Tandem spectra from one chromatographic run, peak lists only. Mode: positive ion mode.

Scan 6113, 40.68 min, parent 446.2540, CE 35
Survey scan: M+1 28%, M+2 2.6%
280.9597; 334 / 295.0313; 563 / 397.1738; 430 / 415.0221; 10000

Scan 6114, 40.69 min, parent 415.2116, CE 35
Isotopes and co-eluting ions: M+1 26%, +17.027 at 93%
119.1081; 10000 / 127.0798; 1387 / 128.1391; 353 / 133.1638; 1844 / 134.1455; 724 / 144.9797; 457 / 151.1591; 264 / 216.9922; 557 / 247.0242; 703 / 248.0551; 384 / 259.1924; 298 / 260.1037; 664 / 277.0733; 1927 / 278.0931; 1268 / 279.0754; 525 / 280.0381; 486 / 295.0549; 3647 / 296.0400; 2466 / 297.0795; 391 / 397.1513; 251 / 397.8334; 328 / 398.4868; 289

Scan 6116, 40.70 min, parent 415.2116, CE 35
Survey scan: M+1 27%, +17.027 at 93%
117.1108; 312 / 119.1454; 10000 / 127.0956; 1196 / 133.1640; 1891 / 145.0352; 379 / 151.1492; 499 / 217.0851; 303 / 246.9794; 756 / 259.0096; 535 / 277.0137; 2622 / 279.0633; 1307 / 295.1286; 4878 / 397.1347; 1658

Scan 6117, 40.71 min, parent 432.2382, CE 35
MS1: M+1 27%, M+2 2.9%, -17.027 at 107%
414.9770; 10000

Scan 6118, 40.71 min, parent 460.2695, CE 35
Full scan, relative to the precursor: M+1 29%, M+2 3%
277.1441; 217 / 281.0038; 503 / 295.0735; 878 / 397.1262; 608 / 415.0666; 10000

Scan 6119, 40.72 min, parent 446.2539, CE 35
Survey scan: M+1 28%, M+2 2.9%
281.0822; 335 / 295.0862; 617 / 397.1549; 448 / 415.0800; 10000

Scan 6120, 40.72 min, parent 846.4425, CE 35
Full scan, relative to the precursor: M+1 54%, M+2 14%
324.9946; 276 / 331.2543; 241 / 349.3661; 573 / 400.1030; 487 / 431.2008; 1874 / 496.2823; 922 / 584.9662; 504 / 621.3781; 539 / 623.3439; 333 / 683.6533; 711 / 697.7214; 1058 / 717.7623; 378 / 792.9777; 538 / 798.7742; 1284 / 810.6841; 701 / 815.9430; 1284 / 827.8687; 10000 / 828.4807; 2224 / 839.9820; 1263

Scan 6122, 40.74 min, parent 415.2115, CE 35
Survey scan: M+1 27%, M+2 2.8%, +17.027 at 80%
119.1151; 10000 / 127.0782; 1136 / 133.1117; 2057 / 145.0553; 416 / 151.1266; 511 / 216.8687; 265 / 246.9822; 904 / 259.0891; 526 / 277.1560; 1782 / 279.2026; 1172 / 295.0018; 5625 / 296.0417; 311 / 397.1289; 1542

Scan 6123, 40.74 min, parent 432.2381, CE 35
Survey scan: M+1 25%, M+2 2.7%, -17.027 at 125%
414.4342; 1929 / 415.0811; 10000

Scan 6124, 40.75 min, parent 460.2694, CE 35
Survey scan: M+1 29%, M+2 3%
277.1727; 268 / 281.0096; 470 / 295.0580; 775 / 397.2419; 521 / 415.0561; 10000

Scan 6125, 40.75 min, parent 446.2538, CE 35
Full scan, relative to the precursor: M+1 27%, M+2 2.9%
281.0821; 371 / 295.0088; 600 / 397.2038; 497 / 415.0523; 10000

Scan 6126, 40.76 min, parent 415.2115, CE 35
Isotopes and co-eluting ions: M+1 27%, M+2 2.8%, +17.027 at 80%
117.1202; 421 / 119.1250; 10000 / 127.0514; 1500 / 133.0936; 2349 / 134.1178; 466 / 145.0992; 442 / 151.0851; 556 / 217.1220; 417 / 246.9988; 970 / 248.0728; 348 / 259.1284; 853 / 276.9614; 3052 / 278.0031; 676 / 279.2417; 798 / 280.2933; 279 / 294.9736; 5444 / 296.0480; 1031 / 297.2034; 232 / 328.0517; 217 / 397.2051; 333 / 398.1578; 306

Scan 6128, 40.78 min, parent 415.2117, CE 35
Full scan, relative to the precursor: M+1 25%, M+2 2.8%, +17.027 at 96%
119.1542; 10000 / 120.1102; 342 / 127.0583; 980 / 145.0301; 349 / 151.1445; 709 / 217.1933; 258 / 246.9415; 1017 / 259.1629; 273 / 276.9478; 2267 / 279.1492; 1226 / 295.0154; 5728 / 397.2386; 1458

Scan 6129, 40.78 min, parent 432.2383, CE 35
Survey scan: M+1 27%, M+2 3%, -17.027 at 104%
414.2437; 654 / 415.0027; 10000

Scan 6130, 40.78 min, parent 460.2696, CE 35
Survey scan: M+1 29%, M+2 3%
277.0540; 220 / 280.9803; 422 / 295.1831; 627 / 397.1110; 526 / 415.0736; 10000

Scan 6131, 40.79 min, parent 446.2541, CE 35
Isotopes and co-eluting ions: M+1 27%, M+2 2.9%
281.0271; 390 / 295.1862; 616 / 397.1315; 489 / 415.0481; 10000

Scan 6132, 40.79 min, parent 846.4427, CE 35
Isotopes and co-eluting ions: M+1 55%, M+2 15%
305.2440; 1528 / 351.2346; 1466 / 397.1917; 523 / 415.3613; 845 / 432.0650; 1431 / 438.0452; 682 / 464.2661; 1642 / 478.3845; 392 / 496.4411; 714 / 533.6149; 1484 / 551.3583; 1691 / 561.1529; 2159 / 576.6863; 1232 / 591.6401; 715 / 603.3893; 567 / 615.6801; 2269 / 650.4171; 333 / 691.3199; 568 / 704.3026; 366 / 730.7178; 1719 / 787.5986; 1377 / 802.6492; 392 / 804.1700; 991 / 812.0894; 2279 / 813.2034; 2367 / 826.5565; 911 / 827.2838; 4368 / 828.4222; 10000

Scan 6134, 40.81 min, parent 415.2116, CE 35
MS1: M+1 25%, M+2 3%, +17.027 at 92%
117.1550; 464 / 119.1248; 10000 / 120.0893; 494 / 127.1173; 1285 / 133.1755; 1975 / 145.0667; 414 / 151.1182; 436 / 217.0239; 350 / 246.9760; 1188 / 259.1076; 441 / 277.0202; 2389 / 279.1976; 1484 / 294.9456; 5664 / 297.1603; 229 / 397.1729; 1776

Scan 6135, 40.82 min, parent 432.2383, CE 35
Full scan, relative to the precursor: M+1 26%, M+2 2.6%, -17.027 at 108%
414.4096; 1584 / 415.0251; 10000

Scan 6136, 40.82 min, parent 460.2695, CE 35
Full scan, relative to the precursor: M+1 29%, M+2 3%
281.0571; 438 / 295.0776; 721 / 397.2103; 575 / 415.0961; 10000

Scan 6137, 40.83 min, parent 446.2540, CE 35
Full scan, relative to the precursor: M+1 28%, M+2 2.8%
281.2003; 320 / 295.1294; 687 / 397.1783; 508 / 415.0103; 10000

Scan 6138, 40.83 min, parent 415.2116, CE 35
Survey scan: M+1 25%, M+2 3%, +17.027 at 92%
117.1323; 367 / 119.1378; 10000 / 120.1170; 5254 / 127.1447; 1924 / 134.1008; 688 / 145.0146; 376 / 151.1619; 739 / 188.1916; 200 / 216.9689; 235 / 247.0276; 1000 / 248.1004; 712 / 259.0280; 707 / 259.9792; 264 / 277.0548; 2197 / 277.8960; 1111 / 279.1856; 1235 / 280.1454; 588 / 295.0306; 3877 / 296.1082; 3401 / 317.3124; 269 / 397.3670; 373 / 398.2841; 463

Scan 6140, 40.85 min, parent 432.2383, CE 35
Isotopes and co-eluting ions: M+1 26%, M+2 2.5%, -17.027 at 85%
414.4922; 3247 / 415.1270; 10000

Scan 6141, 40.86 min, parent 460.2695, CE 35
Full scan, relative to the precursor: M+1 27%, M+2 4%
277.1760; 264 / 281.0698; 499 / 295.0980; 761 / 397.2364; 529 / 415.0637; 10000

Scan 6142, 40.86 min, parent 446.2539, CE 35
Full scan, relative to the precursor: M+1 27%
281.0645; 390 / 294.9965; 680 / 397.2534; 604 / 415.0286; 10000

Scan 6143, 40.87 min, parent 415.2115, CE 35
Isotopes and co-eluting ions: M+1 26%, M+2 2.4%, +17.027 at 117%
117.1309; 286 / 119.1310; 10000 / 127.0874; 854 / 133.1695; 1689 / 145.0958; 354 / 151.0457; 417 / 217.0837; 291 / 247.0848; 823 / 258.9717; 431 / 276.9955; 1877 / 279.1381; 877 / 295.1037; 3882 / 397.1164; 770

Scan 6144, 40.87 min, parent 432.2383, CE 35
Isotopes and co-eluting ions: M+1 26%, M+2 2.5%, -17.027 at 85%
391.9535; 279 / 415.4207; 2219 / 416.0899; 10000

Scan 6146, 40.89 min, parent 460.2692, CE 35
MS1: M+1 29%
277.0276; 251 / 280.9509; 405 / 295.0568; 820 / 397.1998; 591 / 415.0058; 10000 / 416.1133; 1499

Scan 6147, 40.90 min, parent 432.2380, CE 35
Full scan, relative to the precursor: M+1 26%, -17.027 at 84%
414.3625; 1997 / 414.9958; 10000

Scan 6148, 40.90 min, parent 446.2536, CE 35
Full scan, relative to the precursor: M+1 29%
281.0425; 388 / 295.1324; 605 / 397.2268; 467 / 415.1023; 10000

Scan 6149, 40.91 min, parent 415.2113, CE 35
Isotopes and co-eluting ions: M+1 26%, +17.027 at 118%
119.1188; 10000 / 127.0326; 1277 / 133.1543; 1687 / 145.1291; 208 / 151.1792; 440 / 217.2005; 293 / 247.1021; 648 / 259.0362; 663 / 277.0539; 1744 / 279.0841; 974 / 295.0116; 3572 / 396.6501; 260 / 397.2884; 878

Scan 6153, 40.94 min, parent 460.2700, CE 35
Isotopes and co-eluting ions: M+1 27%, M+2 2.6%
277.1749; 215 / 281.0708; 535 / 295.2117; 712 / 397.1693; 532 / 415.1017; 10000

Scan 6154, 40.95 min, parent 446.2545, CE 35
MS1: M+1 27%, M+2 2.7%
280.9961; 383 / 295.1185; 512 / 397.1731; 440 / 415.0690; 10000 / 430.1556; 292

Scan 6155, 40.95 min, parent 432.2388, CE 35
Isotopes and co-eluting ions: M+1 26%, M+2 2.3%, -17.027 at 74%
413.4262; 316 / 414.2180; 1029 / 415.0268; 10000

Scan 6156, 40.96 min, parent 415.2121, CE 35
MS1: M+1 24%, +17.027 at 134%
117.1314; 496 / 127.0451; 2434 / 133.0997; 4827 / 145.0765; 490 / 151.1974; 1138 / 186.8130; 360 / 199.2007; 434 / 211.1996; 224 / 217.1096; 537 / 247.0295; 2330 / 259.0601; 1278 / 276.9296; 5044 / 279.2282; 2495 / 295.1099; 10000 / 321.2362; 205 / 324.3873; 304 / 327.0840; 649 / 351.3191; 314 / 369.2067; 581 / 379.2193; 826 / 397.2182; 4446

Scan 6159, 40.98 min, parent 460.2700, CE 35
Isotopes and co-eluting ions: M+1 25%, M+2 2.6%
277.1162; 239 / 281.0532; 574 / 295.0495; 822 / 397.0897; 688 / 415.2065; 10000 / 442.3667; 314

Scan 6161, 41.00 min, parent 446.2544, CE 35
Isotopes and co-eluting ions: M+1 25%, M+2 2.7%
280.9522; 403 / 295.1044; 576 / 397.2227; 504 / 415.0541; 10000 / 427.2342; 209 / 428.1729; 324 / 430.0231; 461

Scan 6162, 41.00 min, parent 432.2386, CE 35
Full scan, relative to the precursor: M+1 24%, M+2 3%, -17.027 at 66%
228.1373; 268 / 281.1120; 290 / 341.2823; 286 / 344.0972; 469 / 350.9399; 269 / 369.2273; 437 / 383.1304; 595 / 385.1892; 275 / 386.9084; 563 / 390.8287; 376 / 413.4630; 540 / 414.3346; 790 / 415.0112; 10000

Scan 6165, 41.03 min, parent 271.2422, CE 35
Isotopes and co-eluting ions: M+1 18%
109.1329; 3032 / 119.1523; 2479 / 145.1522; 1022 / 147.1913; 2461 / 149.1143; 2786 / 159.1152; 987 / 161.1990; 4443 / 165.1727; 233 / 175.1808; 8569 / 191.1650; 466 / 203.2152; 294 / 215.2350; 10000 / 229.1645; 3301 / 235.0789; 354 / 243.1662; 1625 / 253.2466; 1895

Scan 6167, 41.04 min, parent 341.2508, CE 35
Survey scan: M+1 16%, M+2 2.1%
149.1177; 247 / 161.1850; 214 / 231.2383; 261 / 305.1812; 269 / 323.2700; 10000

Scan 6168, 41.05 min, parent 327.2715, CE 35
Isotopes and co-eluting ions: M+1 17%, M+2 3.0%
129.0764; 240 / 199.1743; 250 / 213.1008; 608 / 227.1789; 529 / 248.7867; 435 / 281.2383; 347 / 291.1771; 607 / 309.2105; 10000

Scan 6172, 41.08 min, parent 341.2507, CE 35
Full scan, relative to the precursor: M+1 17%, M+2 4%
135.1658; 347 / 149.1307; 209 / 247.3104; 486 / 305.2634; 251 / 323.2622; 10000

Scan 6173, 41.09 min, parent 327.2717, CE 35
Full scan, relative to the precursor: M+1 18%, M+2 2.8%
109.0614; 221 / 129.0660; 267 / 143.1234; 270 / 199.1998; 240 / 213.2095; 439 / 227.1342; 471 / 249.1704; 1060 / 281.3035; 262 / 291.2211; 301 / 299.2599; 221 / 309.1504; 10000

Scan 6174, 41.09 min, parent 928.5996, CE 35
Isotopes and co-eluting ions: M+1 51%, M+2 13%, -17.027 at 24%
321.2668; 891 / 371.6828; 473 / 399.4785; 752 / 431.1253; 1329 / 495.2171; 570 / 503.1834; 1057 / 504.7522; 690 / 559.3811; 2061 / 569.3703; 1377 / 573.6500; 1343 / 576.4158; 541 / 587.4959; 10000 / 602.5614; 1200 / 609.3926; 659 / 614.4559; 485 / 647.2234; 792 / 671.8565; 426 / 758.2618; 1064 / 766.5925; 2524 / 769.0284; 2391 / 791.3964; 806 / 841.9433; 1858 / 864.7756; 2330 / 868.2481; 1113 / 878.0925; 3699 / 889.7877; 1876 / 909.3672; 4109 / 910.7800; 485

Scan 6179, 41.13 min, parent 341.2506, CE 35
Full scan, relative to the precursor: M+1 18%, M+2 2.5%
217.1422; 269 / 247.2594; 362 / 305.3263; 234 / 323.1858; 10000

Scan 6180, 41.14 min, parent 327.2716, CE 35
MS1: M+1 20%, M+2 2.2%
129.1139; 319 / 143.1584; 365 / 155.1241; 230 / 199.2041; 222 / 227.1464; 553 / 249.1018; 766 / 281.2521; 246 / 291.2380; 245 / 309.1888; 10000

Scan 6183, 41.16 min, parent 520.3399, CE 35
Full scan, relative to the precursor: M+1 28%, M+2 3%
184.1310; 3350 / 502.3389; 10000

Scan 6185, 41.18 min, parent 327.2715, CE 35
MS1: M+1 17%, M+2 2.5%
129.0504; 320 / 155.1837; 261 / 199.2052; 253 / 213.0518; 496 / 227.1397; 481 / 309.1937; 10000

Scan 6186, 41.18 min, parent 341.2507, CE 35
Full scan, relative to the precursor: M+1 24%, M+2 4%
135.1085; 422 / 149.1522; 250 / 231.2629; 212 / 247.2969; 485 / 305.2959; 233 / 323.2525; 10000

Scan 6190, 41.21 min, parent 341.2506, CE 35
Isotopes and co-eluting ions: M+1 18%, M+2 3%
121.1057; 297 / 135.1397; 385 / 161.1050; 252 / 217.1657; 215 / 305.2358; 376 / 323.2412; 10000

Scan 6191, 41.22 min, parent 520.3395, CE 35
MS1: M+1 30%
184.0968; 2864 / 281.1158; 233 / 282.0345; 227 / 501.8031; 1118 / 502.4494; 10000 / 503.7322; 340

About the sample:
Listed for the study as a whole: Physcomitrium patens, blank sample
Acquired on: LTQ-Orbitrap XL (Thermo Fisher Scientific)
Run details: tissue: gametophore; strain: Gransden; organism: Physcomitrium patens; treatment: control
Title: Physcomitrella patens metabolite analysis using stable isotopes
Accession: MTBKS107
